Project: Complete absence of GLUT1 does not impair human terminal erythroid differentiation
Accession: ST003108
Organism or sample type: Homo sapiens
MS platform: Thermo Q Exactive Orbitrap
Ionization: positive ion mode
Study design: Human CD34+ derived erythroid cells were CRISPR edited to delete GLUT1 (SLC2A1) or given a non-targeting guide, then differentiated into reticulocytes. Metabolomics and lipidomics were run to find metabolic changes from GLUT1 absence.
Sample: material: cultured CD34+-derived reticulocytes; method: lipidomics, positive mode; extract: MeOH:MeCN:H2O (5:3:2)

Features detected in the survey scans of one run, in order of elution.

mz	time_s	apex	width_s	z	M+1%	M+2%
242.0892	70	1.5e4	31	-	-	-
219.0539	70	1.5e4	9	-	-	-
172.9756	71	3.6e4	121	-	-	-
200.0041	71	2.8e4	70	-	-	-
177.9807	71	1.8e4	27	-	-	-
177.0799	71	1.4e4	9	-	-	-
202.0924	72	5.8e4	106	-	-	-
159.1685	72	4.8e4	59	-	-	-
1116.2423	72	3.1e4	81	-	-	-
199.0755	72	2.5e4	76	-	-	-
254.2478	74	1.2e5	5	-	-	-
536.4159	74	1.1e5	5	-	-	-
416.1966	74	8.9e4	9	-	-	-
245.2264	74	5.4e4	12	-	-	-
422.2042	74	3.8e4	8	-	-	-
572.4368	75	1.3e5	5	-	-	-
313.1433	75	1.3e5	55	1	20	-
366.2405	75	1.1e5	9	-	-	-
221.1537	75	8.6e4	7	-	-	-
742.5249	75	7.2e4	7	-	-	-
335.1253	75	6.7e4	33	-	-	-
272.2584	75	5.1e4	9	-	-	-
351.0993	75	5.0e4	38	-	-	-
546.3195	75	4.0e4	5	1	48	-
438.1782	75	2.8e4	7	-	-	-
250.2527	75	2.8e4	7	-	-	-
241.1798	75	1.9e4	47	-	-	-
202.1438	75	1.7e4	33	-	-	-
528.4108	76	1.6e5	5	-	-	-
453.3186	76	1.1e5	5	-	-	-
175.9852	76	4.1e4	85	-	-	-
249.0631	76	2.7e4	42	-	-	-
175.0011	76	2.4e4	57	-	-	-
660.3530	76	2.1e4	17	-	-	-
225.1849	76	2.0e4	29	-	-	-
141.0910	76	1.8e4	35	-	-	-
183.1381	76	1.8e4	20	-	-	-
484.3845	77	2.0e5	5	-	-	-
205.0860	77	2.0e5	24	-	-	-
632.1711	77	1.4e5	38	-	-	-
409.2927	77	1.3e5	5	-	-	-
268.2635	77	1.2e5	4	-	-	-
385.2737	77	8.6e4	8	-	-	-
297.2424	77	7.4e4	25	-	-	-
290.2689	77	7.1e4	52	-	-	-
281.2475	77	6.6e4	8	-	-	-
223.0966	77	6.6e4	5	-	-	-
151.0965	77	5.8e4	7	-	-	-
163.1481	77	5.4e4	5	-	-	-
337.2126	77	3.6e4	9	-	-	-
192.0736	77	3.2e4	9	-	-	-
237.2213	77	2.7e4	46	-	-	-
305.2474	77	2.4e4	13	-	-	-
704.2112	77	2.4e4	48	-	-	-
156.0787	77	2.1e4	20	-	-	-
1119.2412	77	2.1e4	47	-	-	-
533.2878	79	1.4e5	7	-	-	-
267.1720	79	1.2e5	7	-	-	-
550.2778	79	6.0e4	14	-	-	-
265.1434	79	4.6e4	100	-	-	-
576.3705	79	3.1e4	8	-	-	-
462.2923	79	2.2e4	13	-	-	-
239.2005	79	2.0e4	56	-	-	-
283.1751	79	1.7e4	39	-	-	-
417.2606	80	8.0e4	5	-	-	-
572.3367	80	3.3e4	5	-	-	-
281.1739	80	2.7e4	8	-	-	-
169.1223	80	1.8e4	7	-	-	-
218.0236	80	1.8e4	21	-	-	-
754.4846	81	1.7e5	4	-	-	-
399.2504	81	1.1e5	7	-	-	-
373.2348	81	7.7e4	8	-	-	-
457.3040	81	3.8e4	5	-	-	-
231.0387	81	3.3e4	52	-	-	-
202.9941	81	2.5e4	49	-	-	-
244.2635	81	2.3e4	7	-	-	-
260.0567	81	1.9e4	17	-	-	-
250.0607	81	1.7e4	29	-	-	-
291.2535	83	1.1e5	7	-	-	-
515.2771	83	8.0e4	7	-	-	-
241.0256	83	5.0e4	85	-	-	-
329.2086	83	3.8e4	8	-	-	-
230.1750	83	1.8e4	9	-	-	-
215.1644	83	1.6e4	10	-	-	-
810.5561	84	1.2e5	4	-	-	-
246.1374	84	3.9e4	115	-	-	-
217.0257	84	3.1e4	65	-	-	-
850.5782	84	2.1e4	7	-	-	-
233.1899	84	2.1e4	7	-	-	-
240.0276	84	2.0e4	46	-	-	-
280.2634	85	1.9e5	7	1	19	-
766.5305	85	1.5e5	5	-	-	-
298.2740	85	1.2e5	5	-	-	-
633.1743	85	6.3e4	33	-	-	-
846.5483	85	6.2e4	9	1	54	-
342.3730	85	5.5e4	9	-	-	-
260.0806	85	3.3e4	86	-	-	-
143.0551	85	2.2e4	60	-	-	-
184.1696	85	1.7e4	29	-	-	-
722.5044	87	1.6e5	5	-	-	-
325.3212	87	1.5e5	5	-	-	-
299.2580	87	1.1e5	14	-	-	-
535.3034	87	9.7e4	8	-	-	-
392.2558	87	8.7e4	7	-	-	-
216.0277	87	4.4e4	95	-	-	-
272.2946	87	3.8e4	10	-	-	-
184.1889	87	3.0e4	82	-	-	-
286.2741	87	2.5e4	7	-	-	-
567.3447	87	1.8e4	13	-	-	-
219.0540	87	1.6e4	9	-	-	-
678.4782	88	1.9e5	5	-	-	-
418.2113	88	1.8e5	7	-	-	-
668.0737	88	1.5e5	7	1	56	-
616.1765	88	1.4e5	68	-	-	-
247.2419	88	1.4e5	9	-	-	-
440.1937	88	7.0e4	8	-	-	-
321.2406	88	3.7e4	30	-	-	-
438.3088	88	3.6e4	5	-	-	-
205.1105	88	3.2e4	118	-	-	-
507.2857	88	2.8e4	42	-	-	-
599.3187	88	2.5e4	5	-	-	-
185.0857	88	2.4e4	52	-	-	-
371.3156	88	2.2e4	57	-	-	-
184.1333	88	1.9e4	52	-	-	-
178.1226	88	1.8e4	10	-	-	-
634.4520	89	1.7e5	5	-	-	-
387.2890	89	1.3e5	9	-	-	-
494.3241	89	8.2e4	8	-	-	-
574.3161	89	6.6e4	14	1	40	-
168.1020	89	6.0e4	147	-	-	-
985.2347	89	2.9e4	82	-	-	-
316.2845	89	2.8e4	24	-	-	-
389.1114	91	2.0e5	4	-	-	-
590.4259	91	1.6e5	7	-	-	-
605.3072	91	1.6e5	5	-	-	-
623.3185	91	7.8e4	7	-	-	-
559.3029	91	7.4e4	9	-	-	-
517.2925	91	4.7e4	8	-	-	-
369.1248	91	4.6e4	23	-	-	-
441.3316	91	4.1e4	9	-	-	-
475.3022	91	3.9e4	14	-	-	-
170.1539	91	2.4e4	54	-	-	-
192.1094	91	2.0e4	29	-	-	-
267.1590	91	1.9e4	16	-	-	-
239.1639	91	1.8e4	13	-	-	-
526.2927	92	1.8e5	5	1	26	-
482.3240	92	1.8e5	5	-	-	-
341.1085	92	1.7e5	5	-	-	-
351.3367	92	1.6e5	4	-	-	-
299.0616	92	1.5e5	4	-	-	-
546.3999	92	1.4e5	7	-	-	-
541.3509	92	1.4e5	5	1	41	-
227.2006	92	5.0e4	151	-	-	-
263.2368	92	4.0e4	21	-	-	-
419.3152	92	3.8e4	21	-	-	-
158.0489	92	3.2e4	112	-	-	-
430.2585	92	2.7e4	27	-	-	-
524.2747	93	1.1e5	5	-	-	-
617.1797	93	5.5e4	69	-	-	-
642.3420	93	4.8e4	17	1	44	-
980.2775	93	3.6e4	109	-	-	-
318.3002	93	3.2e4	21	-	-	-
674.2177	93	2.9e4	26	-	-	-
251.1853	93	2.5e4	56	-	-	-
267.2317	93	2.5e4	50	-	-	-
630.1950	93	2.0e4	16	-	-	-
1051.7144	94	1.9e5	8	1	62	22
389.3047	94	1.9e5	4	-	-	-
284.2947	94	1.2e5	13	-	-	-
458.3472	94	1.1e5	5	-	-	-
403.2313	94	8.6e4	5	-	-	-
511.3031	94	8.2e4	7	-	-	-
240.2685	94	5.9e4	8	-	-	-
578.3087	94	5.7e4	8	-	-	-
199.1692	94	3.9e4	73	-	-	-
177.0435	94	3.8e4	115	-	-	-
245.1410	94	3.4e4	74	-	-	-
158.1176	94	2.6e4	111	-	-	-
309.2272	94	2.1e4	10	-	-	-
406.2714	96	1.3e5	10	1	25	-
404.2538	96	7.3e4	9	-	-	-
493.2928	96	5.3e4	5	-	-	-
353.3526	96	4.3e4	5	-	-	-
180.1092	96	2.1e4	22	-	-	-
199.1805	96	2.1e4	59	-	-	-
413.2656	96	1.8e4	10	-	-	-
466.3290	97	1.6e5	8	1	27	-
478.2930	97	1.4e5	7	-	-	-
394.2715	97	1.0e5	13	1	26	-
508.3399	97	6.3e4	8	-	-	-
218.1065	97	2.9e4	81	-	-	-
283.2265	97	2.8e4	44	-	-	-
197.1537	97	2.2e4	50	-	-	-
263.1339	97	2.2e4	64	-	-	-
181.0648	97	2.2e4	56	-	-	-
141.0909	97	1.9e4	17	-	-	-
267.1226	98	9.2e4	5	-	-	-
548.3169	98	8.1e4	5	-	-	-
702.3984	98	4.4e4	21	-	-	-
490.3162	98	4.2e4	27	-	-	-
